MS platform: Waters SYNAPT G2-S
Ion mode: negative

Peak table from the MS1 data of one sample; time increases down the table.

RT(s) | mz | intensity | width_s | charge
116 | 325.096 | 1.4e3 | 5 | -
116 | 227.140 | 1.1e3 | 4 | -
116 | 283.987 | 1.0e3 | 8 | -
116 | 219.087 | 8.9e2 | 3 | -
116 | 346.162 | 7.7e2 | 5 | -
116 | 351.128 | 7.7e2 | 18 | -
116 | 390.075 | 6.8e2 | 8 | -
116 | 193.051 | 6.8e2 | 5 | -
116 | 101.060 | 5.6e2 | 4 | -
116 | 262.075 | 3.9e2 | 9 | -
117 | 280.086 | 2.3e3 | 6 | -
117 | 123.045 | 2.1e3 | 7 | -
117 | 187.061 | 1.7e3 | 4 | -
117 | 190.051 | 1.5e3 | 4 | -
117 | 234.041 | 1.0e3 | 3 | -
117 | 639.120 | 8.1e2 | 6 | -
117 | 225.076 | 5.8e2 | 7 | -
117 | 215.001 | 3.1e2 | 10 | -
117 | 469.135 | 2.7e2 | 6 | -
118 | 119.050 | 2.0e3 | 4 | -
118 | 275.023 | 1.9e3 | 5 | -
118 | 297.065 | 1.7e3 | 6 | -
118 | 303.145 | 1.7e3 | 5 | -
118 | 337.150 | 1.3e3 | 7 | -
118 | 419.155 | 1.1e3 | 4 | -
118 | 403.161 | 1.1e3 | 5 | -
118 | 363.128 | 9.5e2 | 5 | -
118 | 287.022 | 7.8e2 | 12 | -
118 | 234.973 | 7.3e2 | 9 | -
118 | 707.113 | 6.7e2 | 4 | -
118 | 298.140 | 6.6e2 | 10 | -
118 | 402.044 | 6.6e2 | 15 | -
118 | 219.123 | 6.5e2 | 12 | -
118 | 351.033 | 6.1e2 | 7 | -
118 | 180.066 | 4.4e2 | 8 | -
119 | 193.035 | 2.2e3 | 4 | -
119 | 264.090 | 2.2e3 | 5 | -
119 | 419.192 | 2.1e3 | 4 | -
119 | 333.119 | 2.0e3 | 4 | -
119 | 417.103 | 1.7e3 | 3 | -
119 | 305.033 | 1.7e3 | 7 | -
119 | 317.033 | 1.2e3 | 10 | -
119 | 258.008 | 1.1e3 | 4 | -
119 | 389.144 | 9.3e2 | 4 | -
119 | 316.151 | 6.6e2 | 8 | -
119 | 302.071 | 5.8e2 | 5 | -
119 | 395.099 | 5.5e2 | 5 | -
119 | 173.082 | 4.6e2 | 5 | -
119 | 272.991 | 3.6e2 | 7 | -
120 | 361.114 | 2.0e3 | 3 | -
120 | 149.027 | 1.8e3 | 6 | -
120 | 179.034 | 1.6e3 | 6 | -
120 | 189.076 | 1.6e3 | 13 | -
120 | 233.102 | 1.4e3 | 5 | -
120 | 252.979 | 1.3e3 | 6 | -
120 | 107.050 | 1.2e3 | 6 | -
120 | 228.033 | 1.1e3 | 4 | -
120 | 187.007 | 1.0e3 | 7 | -
120 | 322.096 | 9.6e2 | 5 | -
120 | 348.111 | 5.8e2 | 6 | -
120 | 385.077 | 4.1e2 | 10 | -
120 | 418.179 | 3.9e2 | 6 | -
121 | 215.092 | 2.1e3 | 6 | -
121 | 276.091 | 1.6e3 | 6 | -
121 | 355.105 | 9.9e2 | 5 | -
121 | 350.946 | 9.2e2 | 6 | -
121 | 270.008 | 8.8e2 | 8 | -
121 | 453.036 | 5.7e2 | 11 | -
121 | 353.089 | 5.0e2 | 12 | -
121 | 379.160 | 4.6e2 | 21 | -
123 | 303.019 | 2.2e3 | 5 | -
123 | 223.062 | 1.9e3 | 7 | -
123 | 152.035 | 1.2e3 | 6 | -
123 | 415.103 | 8.5e2 | 6 | -
123 | 431.156 | 8.1e2 | 12 | -
123 | 244.975 | 7.2e2 | 8 | -
123 | 192.023 | 5.3e2 | 27 | -
123 | 450.140 | 4.8e2 | 7 | -
123 | 321.118 | 3.5e2 | 7 | -
123 | 165.019 | 2.9e2 | 7 | -
123 | 449.204 | 2.6e2 | 7 | -
124 | 148.042 | 2.3e3 | 5 | -
124 | 230.013 | 2.0e3 | 10 | -
124 | 313.056 | 2.0e3 | 6 | -
124 | 695.135 | 1.7e3 | 6 | -
124 | 147.030 | 1.3e3 | 12 | -
124 | 103.003 | 1.2e3 | 6 | -
124 | 164.071 | 7.2e2 | 6 | -
124 | 176.986 | 6.6e2 | 5 | -
124 | 117.019 | 3.8e2 | 5 | -
125 | 350.128 | 2.4e3 | 4 | -
125 | 307.086 | 2.2e3 | 4 | -
125 | 356.098 | 2.1e3 | 5 | -
125 | 200.986 | 1.7e3 | 6 | -
125 | 387.129 | 1.4e3 | 6 | -
125 | 231.033 | 9.2e2 | 4 | -
125 | 216.087 | 8.1e2 | 5 | -
125 | 211.061 | 7.7e2 | 10 | -
126 | 290.070 | 1.4e3 | 9 | -
126 | 623.126 | 1.0e3 | 6 | -
126 | 258.135 | 9.1e2 | 8 | -
126 | 442.974 | 8.6e2 | 11 | -
126 | 189.353 | 4.7e2 | 6 | -
126 | 569.113 | 4.0e2 | 5 | -
127 | 114.092 | 1.9e3 | 3 | -
127 | 212.002 | 1.4e3 | 5 | -
127 | 308.936 | 8.7e2 | 5 | -
127 | 108.022 | 7.0e2 | 5 | -
128 | 293.016 | 1.8e3 | 12 | -
128 | 200.092 | 1.6e3 | 5 | -
128 | 369.082 | 6.9e2 | 6 | -
128 | 216.909 | 4.7e2 | 13 | -
128 | 565.157 | 3.7e2 | 4 | -
129 | 259.118 | 1.9e3 | 6 | -
129 | 335.135 | 1.2e3 | 5 | -
129 | 531.084 | 1.2e3 | 4 | -
129 | 447.093 | 7.9e2 | 4 | -
129 | 259.995 | 6.5e2 | 4 | -
129 | 177.019 | 5.1e2 | 9 | -
129 | 553.066 | 5.0e2 | 4 | -
129 | 187.098 | 4.9e2 | 10 | -
129 | 287.998 | 4.4e2 | 11 | -
129 | 461.097 | 4.4e2 | 5 | -
129 | 262.986 | 3.3e2 | 28 | -
129 | 324.016 | 3.3e2 | 6 | -
129 | 338.067 | 3.2e2 | 10 | -
130 | 381.013 | 2.1e3 | 26 | -
130 | 176.017 | 2.0e3 | 3 | -
130 | 215.093 | 1.6e3 | 4 | -
130 | 377.145 | 1.6e3 | 11 | -
130 | 266.082 | 1.3e3 | 17 | -
130 | 345.039 | 1.2e3 | 13 | -
130 | 333.119 | 8.2e2 | 9 | -
130 | 310.072 | 5.8e2 | 19 | -
130 | 345.119 | 5.3e2 | 13 | -
130 | 282.989 | 5.0e2 | 8 | -
130 | 257.104 | 4.9e2 | 8 | -
130 | 153.092 | 4.6e2 | 10 | -
130 | 288.002 | 3.3e2 | 10 | -
130 | 380.960 | 3.1e2 | 8 | -
131 | 415.162 | 2.1e3 | 6 | 1
131 | 485.135 | 1.8e3 | 4 | -
131 | 233.012 | 1.8e3 | 7 | -
131 | 181.051 | 1.6e3 | 10 | -
131 | 216.124 | 1.1e3 | 6 | -
131 | 287.150 | 5.5e2 | 14 | -
131 | 243.124 | 5.0e2 | 12 | -
131 | 379.163 | 4.9e2 | 10 | -
131 | 413.145 | 4.7e2 | 17 | -
131 | 304.049 | 4.0e2 | 6 | -
131 | 285.136 | 3.8e2 | 8 | -
131 | 259.026 | 3.0e2 | 5 | -
132 | 178.087 | 2.0e3 | 5 | -
132 | 435.141 | 1.9e3 | 7 | -
132 | 228.124 | 1.7e3 | 7 | -
132 | 123.008 | 1.5e3 | 6 | -
132 | 317.123 | 1.3e3 | 8 | -
132 | 115.076 | 1.1e3 | 8 | -
132 | 107.050 | 1.1e3 | 6 | -
132 | 326.136 | 8.8e2 | 6 | -
132 | 116.035 | 7.6e2 | 5 | -
132 | 334.097 | 7.3e2 | 7 | -
132 | 320.118 | 7.0e2 | 5 | -
132 | 267.087 | 6.6e2 | 7 | -
132 | 287.056 | 6.3e2 | 8 | -
132 | 194.927 | 5.0e2 | 8 | -
132 | 484.987 | 3.5e2 | 8 | -
134 | 290.107 | 1.0e3 | 8 | -
134 | 566.248 | 9.1e2 | 11 | -
134 | 621.112 | 8.7e2 | 8 | -
134 | 593.151 | 7.8e2 | 11 | -
134 | 336.113 | 7.7e2 | 7 | -
134 | 345.153 | 3.3e2 | 9 | -
135 | 456.989 | 1.9e3 | 4 | -
135 | 187.007 | 1.6e3 | 8 | -
135 | 231.033 | 1.1e3 | 10 | -
135 | 261.125 | 1.0e3 | 9 | -
135 | 498.999 | 9.6e2 | 7 | -
135 | 403.161 | 7.4e2 | 13 | -
135 | 124.008 | 2.4e2 | 8 | -
136 | 440.994 | 1.1e3 | 20 | -
136 | 124.040 | 6.8e2 | 7 | -
136 | 645.190 | 6.6e2 | 5 | -
136 | 199.007 | 5.1e2 | 7 | -
137 | 241.119 | 1.7e3 | 6 | -
137 | 309.106 | 9.5e2 | 4 | -
137 | 317.125 | 5.9e2 | 16 | -
137 | 297.064 | 5.5e2 | 6 | -
137 | 279.000 | 5.3e2 | 4 | -
137 | 149.061 | 4.0e2 | 7 | -
137 | 541.011 | 3.6e2 | 12 | -
137 | 622.114 | 3.0e2 | 11 | -
137 | 194.044 | 2.8e2 | 8 | -
137 | 338.066 | 2.7e2 | 7 | -
138 | 228.125 | 1.7e3 | 6 | -
138 | 254.104 | 1.5e3 | 6 | -
138 | 307.085 | 1.3e3 | 8 | -
138 | 578.193 | 1.1e3 | 3 | -
138 | 217.108 | 1.0e3 | 7 | -
138 | 218.996 | 9.6e2 | 8 | -
138 | 275.004 | 9.6e2 | 11 | -
138 | 335.135 | 8.1e2 | 6 | -
138 | 321.156 | 8.0e2 | 12 | -
138 | 529.009 | 5.9e2 | 4 | -
138 | 229.017 | 4.6e2 | 5 | -
138 | 300.019 | 4.0e2 | 12 | -
138 | 133.029 | 2.9e2 | 13 | -
139 | 594.162 | 2.2e3 | 6 | -
139 | 549.034 | 1.4e3 | 4 | -
139 | 248.096 | 1.1e3 | 5 | -
139 | 197.046 | 8.6e2 | 5 | -
139 | 242.104 | 6.1e2 | 6 | -
139 | 292.939 | 4.6e2 | 7 | -
139 | 479.084 | 3.9e2 | 19 | -
139 | 326.171 | 3.3e2 | 8 | -
140 | 417.176 | 2.1e3 | 5 | 1
140 | 318.102 | 1.1e3 | 3 | -
140 | 549.257 | 8.5e2 | 4 | -
140 | 527.090 | 6.2e2 | 18 | -
140 | 344.182 | 4.1e2 | 4 | -
140 | 191.035 | 3.6e2 | 8 | -
141 | 449.109 | 1.2e3 | 6 | -
141 | 227.129 | 1.2e3 | 7 | -
141 | 201.113 | 8.4e2 | 6 | -
141 | 270.992 | 7.5e2 | 15 | -
141 | 300.136 | 6.5e2 | 5 | -
141 | 220.062 | 6.4e2 | 4 | -
141 | 361.114 | 5.8e2 | 13 | -
141 | 306.102 | 4.2e2 | 19 | -
141 | 521.132 | 3.5e2 | 5 | -
142 | 179.035 | 2.2e3 | 9 | -
142 | 351.130 | 8.1e2 | 5 | -
142 | 174.996 | 4.3e2 | 15 | -
142 | 304.032 | 3.7e2 | 8 | -
142 | 691.099 | 3.0e2 | 6 | -
142 | 289.003 | 2.5e2 | 8 | -
143 | 287.024 | 2.3e3 | 6 | -
143 | 330.067 | 6.8e2 | 8 | -
143 | 663.183 | 4.3e2 | 10 | -
143 | 366.957 | 3.6e2 | 22 | -
143 | 570.036 | 2.8e2 | 6 | -
145 | 672.194 | 1.4e3 | 4 | 1
145 | 245.397 | 5.6e2 | 5 | -
145 | 245.142 | 4.5e2 | 14 | -
145 | 396.901 | 2.0e2 | 10 | -
146 | 301.140 | 1.7e3 | 6 | -
146 | 203.129 | 1.2e3 | 5 | -
146 | 754.078 | 1.0e3 | 21 | -
146 | 248.022 | 8.8e2 | 12 | -
146 | 258.134 | 6.9e2 | 8 | -
146 | 245.372 | 6.6e2 | 7 | -
146 | 245.471 | 6.3e2 | 8 | -
146 | 626.946 | 4.8e2 | 31 | -
146 | 776.996 | 3.8e2 | 15 | -
146 | 725.105 | 2.2e2 | 13 | -
147 | 212.093 | 1.8e3 | 7 | -
147 | 841.151 | 1.8e3 | 7 | 1
147 | 492.035 | 1.6e3 | 22 | -
147 | 775.000 | 1.5e3 | 11 | -
147 | 171.102 | 1.3e3 | 6 | -
147 | 245.465 | 1.2e3 | 8 | -
147 | 771.106 | 1.2e3 | 18 | 1
147 | 595.131 | 1.2e3 | 14 | 1
147 | 1039.108 | 1.1e3 | 15 | 1
147 | 493.031 | 1.1e3 | 18 | -
147 | 245.255 | 5.9e2 | 8 | -
147 | 245.478 | 5.6e2 | 7 | -
147 | 544.950 | 5.2e2 | 20 | -
147 | 346.950 | 5.0e2 | 6 | -
147 | 464.994 | 4.6e2 | 14 | -
147 | 1062.185 | 4.5e2 | 9 | 1
147 | 328.963 | 2.9e2 | 5 | -
147 | 785.124 | 2.8e2 | 13 | -
147 | 1019.130 | 2.7e2 | 13 | -
147 | 450.026 | 2.6e2 | 17 | -
147 | 517.017 | 2.1e2 | 16 | -
148 | 245.515 | 1.7e3 | 10 | -
148 | 236.060 | 1.3e3 | 9 | -
148 | 295.130 | 1.0e3 | 5 | -
148 | 245.528 | 9.7e2 | 11 | -
148 | 781.016 | 9.0e2 | 25 | -
148 | 245.493 | 7.7e2 | 11 | -
148 | 214.108 | 6.0e2 | 4 | -
148 | 281.099 | 5.8e2 | 4 | -
148 | 137.060 | 5.7e2 | 20 | -
148 | 776.061 | 5.7e2 | 6 | -
148 | 245.377 | 5.1e2 | 7 | -
148 | 796.983 | 4.8e2 | 12 | -
148 | 413.021 | 4.3e2 | 7 | -
148 | 484.100 | 3.2e2 | 10 | -
148 | 1078.178 | 3.2e2 | 7 | -
148 | 510.999 | 3.0e2 | 15 | -
148 | 799.135 | 2.8e2 | 22 | -
148 | 756.080 | 2.8e2 | 11 | -
148 | 229.108 | 2.5e2 | 7 | -
148 | 538.067 | 2.4e2 | 6 | -
148 | 1018.116 | 2.3e2 | 4 | -
149 | 536.090 | 1.4e3 | 24 | -
149 | 249.011 | 1.0e3 | 31 | -
149 | 245.361 | 9.7e2 | 11 | -
149 | 245.341 | 9.1e2 | 5 | -
149 | 157.086 | 9.1e2 | 5 | -
149 | 245.421 | 8.9e2 | 17 | -
149 | 245.549 | 8.6e2 | 5 | -
149 | 522.075 | 8.2e2 | 22 | -
149 | 543.943 | 7.1e2 | 24 | -
149 | 167.060 | 5.9e2 | 19 | -
149 | 245.590 | 5.4e2 | 10 | -
149 | 962.130 | 4.7e2 | 7 | -
149 | 245.642 | 3.7e2 | 13 | -
149 | 187.097 | 3.5e2 | 12 | -
149 | 855.166 | 3.0e2 | 11 | -
149 | 136.048 | 3.0e2 | 13 | -
149 | 1066.168 | 2.7e2 | 6 | -
150 | 243.123 | 2.1e3 | 5 | -
150 | 217.107 | 1.8e3 | 8 | -
150 | 193.035 | 1.5e3 | 6 | -
150 | 170.082 | 1.4e3 | 6 | -
150 | 245.567 | 1.2e3 | 16 | -
150 | 245.509 | 1.1e3 | 14 | -
150 | 405.213 | 1.1e3 | 3 | -
150 | 1017.129 | 7.7e2 | 19 | -
150 | 245.581 | 6.9e2 | 16 | -
150 | 245.293 | 5.2e2 | 15 | -
150 | 776.005 | 5.2e2 | 13 | 1
150 | 1040.115 | 4.4e2 | 14 | -
150 | 851.063 | 4.1e2 | 17 | -
150 | 106.042 | 3.0e2 | 34 | -
150 | 588.015 | 2.8e2 | 15 | -
151 | 699.100 | 2.2e3 | 4 | -
151 | 113.024 | 1.7e3 | 4 | -
151 | 411.076 | 1.4e3 | 26 | -
151 | 864.208 | 1.3e3 | 4 | -
151 | 483.097 | 1.1e3 | 9 | -
151 | 245.453 | 1.1e3 | 25 | -
151 | 605.098 | 9.9e2 | 4 | -
151 | 509.064 | 8.6e2 | 13 | -
151 | 245.428 | 8.3e2 | 16 | -
151 | 239.092 | 7.4e2 | 5 | -
151 | 245.281 | 6.7e2 | 13 | -
151 | 245.319 | 5.3e2 | 14 | -
151 | 245.389 | 5.3e2 | 14 | -
151 | 290.106 | 4.6e2 | 4 | -
151 | 369.066 | 2.9e2 | 15 | -
151 | 510.049 | 2.7e2 | 11 | -
151 | 456.963 | 1.8e2 | 5 | -
152 | 131.071 | 1.8e3 | 4 | -
152 | 644.108 | 1.6e3 | 4 | -
152 | 565.121 | 8.5e2 | 12 | 1
152 | 308.117 | 6.4e2 | 12 | -
152 | 244.980 | 4.0e2 | 8 | -
152 | 632.963 | 3.9e2 | 18 | -
152 | 261.043 | 3.7e2 | 10 | -
152 | 538.086 | 2.7e2 | 10 | -
152 | 534.985 | 2.6e2 | 11 | -
152 | 790.968 | 2.3e2 | 8 | -
152 | 370.056 | 2.2e2 | 25 | -
152 | 760.042 | 1.5e2 | 8 | -
153 | 245.035 | 1.9e3 | 20 | -
153 | 319.139 | 1.8e3 | 5 | -
153 | 245.442 | 1.5e3 | 6 | -
153 | 403.197 | 1.5e3 | 5 | -
153 | 245.383 | 1.4e3 | 4 | -
153 | 811.140 | 1.3e3 | 7 | 1
153 | 245.228 | 8.0e2 | 12 | -
153 | 245.268 | 6.3e2 | 12 | 3
153 | 245.571 | 5.5e2 | 8 | -
153 | 649.215 | 5.2e2 | 14 | -
153 | 245.249 | 4.1e2 | 18 | -
153 | 738.098 | 4.1e2 | 17 | -
153 | 245.099 | 3.9e2 | 15 | -
153 | 147.044 | 2.8e2 | 26 | -
153 | 232.976 | 2.1e2 | 15 | -
154 | 449.023 | 1.1e3 | 21 | -
154 | 176.916 | 7.7e2 | 25 | -
154 | 202.108 | 5.7e2 | 8 | -
154 | 245.261 | 5.5e2 | 10 | -
154 | 773.111 | 4.5e2 | 12 | -
154 | 217.986 | 3.9e2 | 8 | -
154 | 346.955 | 3.2e2 | 6 | -
154 | 257.048 | 2.8e2 | 10 | -
154 | 246.489 | 1.8e2 | 9 | -
156 | 293.063 | 2.1e3 | 5 | -
156 | 353.033 | 1.2e3 | 10 | -
156 | 1001.142 | 1.0e3 | 13 | 1
156 | 530.986 | 8.7e2 | 27 | -
156 | 162.056 | 8.1e2 | 15 | -
156 | 395.030 | 8.0e2 | 18 | -
156 | 179.882 | 7.3e2 | 31 | -
156 | 647.206 | 6.0e2 | 9 | -
156 | 274.006 | 5.0e2 | 11 | -
156 | 245.171 | 3.8e2 | 15 | -
156 | 245.629 | 3.4e2 | 19 | -
156 | 167.034 | 3.1e2 | 33 | -
156 | 187.037 | 2.8e2 | 7 | -
156 | 566.935 | 2.4e2 | 6 | -
156 | 254.983 | 1.9e2 | 11 | -
157 | 626.082 | 1.8e3 | 17 | -
157 | 332.117 | 8.3e2 | 6 | -
157 | 395.026 | 6.3e2 | 16 | -
